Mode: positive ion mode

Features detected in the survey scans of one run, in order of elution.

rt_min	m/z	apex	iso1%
1.51	123.058	2.1e1	-
1.51	228.054	1.3e1	-
1.51	665.129	1.1e1	-
1.51	322.090	8.1e0	-
1.52	451.981	2.1e1	-
1.52	247.126	2.0e1	-
1.52	277.035	1.7e1	-
1.52	118.084	4.1e0	-
1.53	143.955	1.4e1	-
1.53	683.924	1.2e1	-
1.54	111.008	4.1e1	-
1.54	215.019	3.7e1	-
1.54	444.989	7.1e0	-
1.55	175.026	3.2e1	-
1.55	147.030	2.7e1	-
1.55	291.955	2.1e1	-
1.56	130.019	1.0e1	-
1.56	335.947	3.9e1	23
1.56	263.959	3.5e1	-
1.56	140.004	1.4e1	-
1.56	179.076	3.0e0	-
1.57	589.082	9.1e0	-
1.57	346.879	5.1e0	-
1.57	102.093	3.0e0	-
1.58	110.012	3.0e0	-
1.59	202.952	1.3e1	-
1.59	148.064	1.1e1	-
1.59	116.041	3.0e0	-
1.60	118.945	4.1e0	-
1.60	149.959	4.1e0	-
1.60	144.974	3.0e0	-
1.61	140.955	5.1e0	-
1.61	101.971	4.1e0	-
1.61	282.056	3.0e0	-
1.62	117.941	7.8e0	-
1.62	140.960	4.1e0	-
1.62	257.899	4.1e0	-
1.62	130.967	2.4e1	-
1.62	338.090	2.3e1	-
1.62	201.963	1.5e1	-
1.62	175.111	1.1e1	-
1.62	163.100	8.5e0	-
1.62	113.027	3.0e0	-
1.63	169.012	8.1e0	-
1.63	142.976	6.1e0	-
1.64	117.019	7.1e0	-
1.64	263.017	6.1e0	-
1.64	675.154	3.0e0	-
1.64	110.012	3.0e0	-
1.65	228.966	3.8e1	-
1.65	157.968	7.1e0	-
1.66	277.030	7.1e0	-
1.67	257.964	5.3e0	-
1.67	195.942	4.1e0	-
1.67	158.009	1.0e1	-
1.67	289.978	5.1e0	-
1.67	164.070	4.1e0	-
1.68	187.106	6.6e0	-
1.68	113.033	5.1e0	-
1.71	117.943	8.6e0	-
1.71	292.138	8.1e0	-
1.72	115.061	3.0e0	-
1.73	129.026	1.2e1	-
1.73	297.086	7.1e0	-
1.73	117.024	3.0e0	-
1.73	128.954	3.0e1	-
1.74	128.039	6.1e0	-
1.76	364.055	8.1e0	-
1.77	349.960	3.0e0	-
1.78	182.080	2.4e1	-
1.78	107.954	5.1e0	-
1.78	130.970	2.7e1	-
1.78	121.067	2.4e1	-
1.78	115.966	3.0e0	-
1.79	323.592	1.3e1	-
1.79	152.050	1.1e1	-
1.79	203.071	4.1e0	-
1.80	385.091	2.9e1	-
1.80	538.139	2.3e1	-
1.80	696.092	2.2e1	-
1.80	145.930	1.6e1	-
1.80	158.006	1.3e1	-
1.81	644.169	3.3e1	-
1.81	143.033	7.4e0	-
1.82	219.052	5.1e0	-
1.84	229.157	3.4e1	-
1.85	230.154	9.1e0	-
1.87	614.179	3.6e1	-
1.87	130.047	2.4e1	-
1.87	409.086	8.1e0	-
1.87	116.035	3.0e0	-
1.88	666.073	3.1e1	-
1.88	119.049	2.8e1	-
1.88	245.056	1.8e1	-
1.89	189.958	4.2e1	-
1.89	199.945	1.4e1	-
1.89	213.982	3.5e1	-
1.89	275.015	1.6e1	-
1.89	113.031	6.3e0	-
1.90	269.166	3.7e1	-
1.90	241.158	3.6e1	-
1.91	104.104	8.1e0	-
1.91	230.987	7.1e0	-
1.92	142.049	2.1e1	-
1.92	118.084	5.1e0	-
1.93	111.020	1.0e1	-
1.94	186.961	2.0e1	-
1.94	145.018	1.0e1	-
1.94	128.956	3.6e1	-
1.94	139.006	8.1e0	-
1.95	202.959	9.1e0	-
1.97	270.109	3.9e1	-
1.98	121.068	2.5e1	-
1.98	114.072	7.1e0	-
1.98	664.250	3.0e0	-
1.99	186.955	1.5e1	-
2.00	148.066	5.1e0	-
2.00	139.017	4.1e0	-
2.01	233.155	1.6e1	-
2.01	337.092	3.0e0	-
2.03	111.025	1.3e1	-
2.03	117.933	7.1e0	-
2.04	143.954	1.2e1	-
2.04	780.311	1.0e1	-
2.04	129.963	3.0e0	-
2.05	288.208	2.2e1	-
2.05	143.033	4.3e0	-
2.07	112.955	6.1e0	-
2.08	130.050	7.1e0	-
2.10	140.959	7.1e0	-
2.10	259.072	6.1e0	-
2.10	288.214	5.9e0	-
2.11	145.934	1.4e1	-
2.11	290.171	6.1e0	-
2.12	110.016	5.1e0	-
2.12	120.083	5.1e0	-
2.12	100.017	3.0e0	-
2.13	142.958	5.1e0	-
2.13	112.020	4.1e0	-
2.15	267.089	6.1e0	-
2.16	115.963	9.1e0	-
2.16	249.046	3.0e0	-
2.16	186.961	2.4e1	-
2.16	422.124	1.5e1	-
2.16	102.012	4.1e0	-
2.17	143.958	7.1e0	-
2.18	328.147	7.1e0	-
2.18	148.057	4.1e0	-
2.19	241.164	1.0e1	-
2.19	117.935	9.3e0	-
2.19	102.016	9.1e0	-
2.19	104.112	4.1e0	-
2.20	114.077	7.1e0	-
2.22	111.984	8.0e0	-
2.22	140.993	4.1e0	-
2.24	113.968	4.2e1	-
2.24	110.028	5.5e0	-
2.25	202.950	9.1e0	-
2.25	166.085	7.1e0	-
2.25	137.964	4.1e0	-
2.26	182.989	6.5e0	-
2.26	147.044	3.0e0	-
2.27	206.114	1.4e1	-
2.27	353.089	4.4e0	-
2.27	160.078	2.4e1	-
2.27	298.116	4.1e0	-
2.28	239.108	2.4e1	-
2.28	145.930	1.1e1	-
2.29	114.974	1.3e1	-
2.29	114.070	8.1e0	-
2.29	120.085	3.0e0	-
2.30	112.959	7.1e0	-
2.33	100.511	6.1e0	-
2.33	110.020	6.1e0	-
2.33	115.038	3.0e0	-
2.34	159.970	1.0e1	-
2.34	114.077	5.1e0	-
2.34	299.088	4.1e0	-
2.35	330.172	3.0e0	-
2.36	286.136	1.7e1	-
2.37	179.055	1.3e1	-
2.37	162.020	6.3e0	-
2.38	115.964	8.1e0	-
2.38	149.951	5.1e0	-
2.38	145.932	1.1e1	-
2.38	271.078	5.1e0	-
2.38	120.081	5.1e0	-
2.39	141.003	3.0e0	-
2.40	432.569	4.1e0	-
2.41	263.092	5.1e0	-
2.44	120.076	6.1e0	-
2.45	159.957	8.7e0	-
2.45	130.045	4.1e0	-
2.46	138.052	9.1e0	-
2.46	115.970	8.1e0	-
2.46	110.014	7.1e0	-
2.46	297.074	7.1e0	-
2.46	333.160	3.0e0	-
2.46	437.168	3.0e0	-
2.46	137.067	3.0e0	-
2.47	112.020	4.1e0	-
2.48	113.967	4.1e1	-
2.48	117.940	1.2e1	-
2.48	143.960	1.1e1	-
2.49	110.020	6.1e0	-
2.50	116.073	2.0e1	-
2.50	199.148	3.0e0	-
2.52	247.967	3.5e1	-
2.53	113.963	4.2e1	-
2.53	141.959	3.9e1	-
2.53	347.194	5.1e0	-
2.54	348.072	3.0e0	-
2.55	131.051	3.9e1	12
2.55	143.956	1.0e1	-
2.55	360.220	3.0e0	-
2.56	158.007	1.6e1	-
2.56	201.127	6.1e0	-
2.57	114.079	8.1e0	-
2.59	179.071	2.4e1	-
2.60	145.933	1.2e1	-
2.60	208.936	5.1e0	-
2.60	434.165	3.4e1	-
2.61	312.128	6.1e0	-
2.62	362.194	1.4e1	-
2.62	110.018	8.1e0	-
2.63	619.270	3.0e0	-
2.64	140.998	3.0e0	-
2.66	318.185	1.7e1	-
2.66	382.168	1.6e1	-
2.66	274.181	1.3e1	-
2.66	249.129	2.0e1	-
2.67	169.017	3.0e0	-
2.69	129.040	4.2e0	-
2.70	423.169	4.1e0	-
2.71	441.155	3.4e1	-
2.71	221.127	3.1e1	-
2.71	156.966	1.0e1	-
2.71	115.969	9.3e0	-
2.71	112.015	9.2e0	-
2.72	404.151	2.9e1	-
2.73	145.935	1.3e1	-
2.73	202.945	6.1e0	-
2.74	111.983	1.3e1	-
2.74	100.508	6.0e0	-
2.75	139.024	4.1e0	-
2.77	186.959	3.1e1	-
2.77	114.077	7.1e0	-
2.77	124.959	3.4e0	-
2.77	120.084	5.1e0	-
2.78	158.078	1.1e1	-
2.79	260.162	3.6e1	-
2.79	111.020	2.5e1	-
2.80	110.022	7.1e0	-
2.81	100.511	7.1e0	-
2.82	140.962	7.1e0	-
2.85	114.971	1.2e1	-
2.85	137.064	5.1e0	-
2.86	142.972	5.1e0	-
2.87	159.965	1.2e1	-
2.88	189.124	2.4e1	-
2.88	102.016	5.9e0	-
2.89	130.052	6.1e0	-
2.90	115.963	8.1e0	-
2.90	116.069	5.1e0	-
2.90	129.954	4.1e0	-
2.91	100.507	1.5e1	-
2.91	110.019	1.2e1	-
2.92	149.043	4.1e0	-
2.94	137.964	3.0e0	-
2.95	111.978	1.1e1	-
2.95	117.941	9.8e0	-
2.95	575.310	3.0e0	-
2.96	186.960	2.9e1	-
2.96	303.120	6.1e0	-
2.97	359.237	1.8e1	-
2.98	154.995	4.7e0	-
2.99	141.959	3.0e1	-
3.00	182.979	7.6e0	-
3.01	156.967	8.1e0	-
3.01	326.208	5.1e0	-
3.02	141.962	4.1e1	-
3.02	115.966	9.1e0	-
3.02	146.063	8.1e0	-
3.02	100.509	6.1e0	-
3.03	276.156	1.2e1	-
3.03	133.086	1.0e1	-
3.04	637.135	3.0e0	-
3.04	112.514	3.0e0	-
3.05	302.202	1.9e1	-
3.05	158.001	1.4e1	-
3.05	100.012	3.0e0	-
3.05	258.876	3.0e0	-
3.06	102.017	5.1e0	-
3.06	330.203	4.1e0	-
3.06	359.214	3.0e0	-
3.08	275.120	8.1e0	-
3.08	116.057	2.7e0	-
3.09	236.936	8.1e0	-
3.09	138.971	3.0e0	-
3.09	117.940	8.9e0	-
3.09	142.966	4.1e0	-
3.10	158.006	1.9e1	-
3.10	143.958	9.1e0	-
3.10	156.961	7.1e0	-
3.10	130.005	6.1e0	-
3.10	114.085	4.1e0	-
3.11	100.514	6.1e0	-
3.12	155.001	7.3e0	-
3.13	157.083	1.2e1	-
3.14	111.521	3.0e0	-
3.15	886.217	1.9e1	-
3.15	110.019	9.1e0	-
3.15	112.518	3.0e0	-
3.15	111.021	2.2e1	-
3.15	129.955	4.1e0	-
3.15	127.970	3.0e0	-
3.18	114.076	8.7e0	-
3.19	261.145	1.0e1	-
3.19	202.961	6.1e0	-
3.19	112.518	3.0e0	-
3.20	303.154	1.3e1	-
3.20	157.084	5.1e0	-
3.20	431.069	4.1e0	-
3.23	249.077	2.8e1	-
3.23	154.997	9.7e0	-
3.23	102.011	7.8e0	-
3.26	111.985	1.7e1	-
3.26	159.966	1.3e1	-
3.26	100.514	7.1e0	-
3.26	186.961	2.6e1	-
3.26	504.214	2.9e0	-
3.27	163.092	7.1e0	-
3.27	117.930	6.2e0	-
3.31	142.953	3.0e0	-
3.33	170.059	8.1e0	-
3.35	158.004	2.4e1	-
3.35	209.149	1.5e1	-
3.35	111.979	1.4e1	-
3.37	100.510	9.8e0	-
3.37	342.227	3.0e0	-
3.37	186.958	4.2e1	-
3.37	117.092	3.3e0	-
3.38	599.161	2.0e1	-
3.38	145.934	1.5e1	-
3.38	171.998	7.3e0	-
3.38	116.977	6.1e0	-
3.38	131.974	3.0e0	-
3.39	114.091	1.7e1	-
3.39	581.128	8.1e0	-
3.41	112.960	1.1e1	-
3.41	154.978	5.8e0	-
3.43	131.974	3.0e0	-
3.44	112.016	1.4e1	-
3.45	787.246	1.3e1	-
3.45	100.013	3.0e0	-
3.46	147.044	2.6e1	-
3.46	143.965	9.6e0	-
3.46	111.518	5.1e0	-
3.46	599.193	5.1e0	-
3.47	613.141	5.1e0	-
3.47	102.088	4.1e0	-
3.47	142.965	4.1e0	-
3.48	153.955	3.0e0	-
3.48	111.988	2.3e1	-
3.48	115.968	1.4e1	-
3.49	374.230	8.1e0	-
3.50	600.174	3.0e0	-
3.51	111.983	1.0e1	-
3.51	131.960	4.1e0	-
3.52	117.932	6.1e0	-
3.52	102.096	3.0e0	-
3.53	141.959	3.4e1	-
3.53	210.939	3.0e0	-
3.54	127.074	2.2e1	-
3.55	117.091	2.9e1	-
3.55	156.973	1.2e1	-
3.55	403.229	7.0e0	-
3.56	439.210	8.1e0	-
3.57	438.190	3.7e1	-
3.57	139.035	7.1e0	-
3.58	128.951	3.9e1	-
3.59	169.978	9.1e0	-
3.59	186.955	2.7e1	-
3.59	117.933	8.1e0	-
3.60	564.132	1.6e1	-
3.60	110.020	1.3e1	-
3.60	140.959	3.0e0	-
3.61	681.072	1.8e1	-
3.61	653.139	4.1e0	-
3.63	130.156	1.6e1	-
3.64	141.959	3.4e1	-
3.64	369.122	2.1e1	-
3.64	112.023	5.1e0	-
3.65	156.967	1.0e1	-
3.65	102.012	6.1e0	-
3.66	128.955	3.6e1	-
3.67	449.111	2.6e1	-
3.67	149.022	5.1e0	-
3.69	147.044	3.6e1	-
3.69	158.001	1.9e1	-
